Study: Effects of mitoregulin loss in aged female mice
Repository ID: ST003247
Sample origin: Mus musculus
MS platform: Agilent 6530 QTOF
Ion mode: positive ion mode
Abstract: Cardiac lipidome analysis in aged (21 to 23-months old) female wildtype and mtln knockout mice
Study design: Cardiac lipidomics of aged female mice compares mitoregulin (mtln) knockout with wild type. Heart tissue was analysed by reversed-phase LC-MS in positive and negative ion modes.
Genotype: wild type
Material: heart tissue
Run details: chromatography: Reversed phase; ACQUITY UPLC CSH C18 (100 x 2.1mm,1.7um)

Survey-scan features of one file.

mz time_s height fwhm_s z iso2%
478.392 888 3.9e3 30 - -
289.115 888 3.6e3 18 - -
869.787 888 2.7e3 9 - -
870.781 888 2.6e3 14 - -
330.336 888 2.5e3 23 - -
942.890 889 1.8e4 6 1 -
1036.942 889 1.6e4 9 1 -
998.921 889 1.4e4 6 1 -
647.463 889 1.3e4 20 - -
1000.956 889 1.1e4 4 1 -
838.827 889 1.1e4 4 1 -
300.203 889 8.7e3 33 - -
1026.976 889 7.1e3 5 1 -
549.510 889 4.4e3 28 - -
897.804 889 3.6e3 4 - -
980.914 889 3.6e3 6 - -
955.880 889 2.1e3 4 - -
822.786 889 2.0e3 5 - -
283.176 890 6.5e3 36 - -
1062.966 890 6.3e3 9 1 -
1107.012 890 4.0e3 9 1 -
1076.995 890 4.0e3 6 1 -
912.850 890 3.9e3 6 - -
924.832 890 3.6e3 8 - -
1103.012 890 2.3e3 7 1 -
812.651 890 2.2e3 9 - -
1626.297 890 1.8e3 9 1 -
993.923 890 1.4e4 9 1 -
811.627 890 2.8e3 10 - -
1088.992 890 2.2e3 12 1 97
1005.962 891 1.0e4 10 1 -
1083.009 891 7.6e3 7 1 -
1279.186 891 5.5e3 9 1 50
1024.936 891 4.5e3 4 1 -
979.942 891 4.5e3 4 - -
1052.989 891 4.1e3 10 1 -
806.574 891 3.3e3 30 - -
242.285 891 3.3e3 37 - -
911.849 891 3.2e3 3 - -
1067.001 891 2.8e3 6 1 -
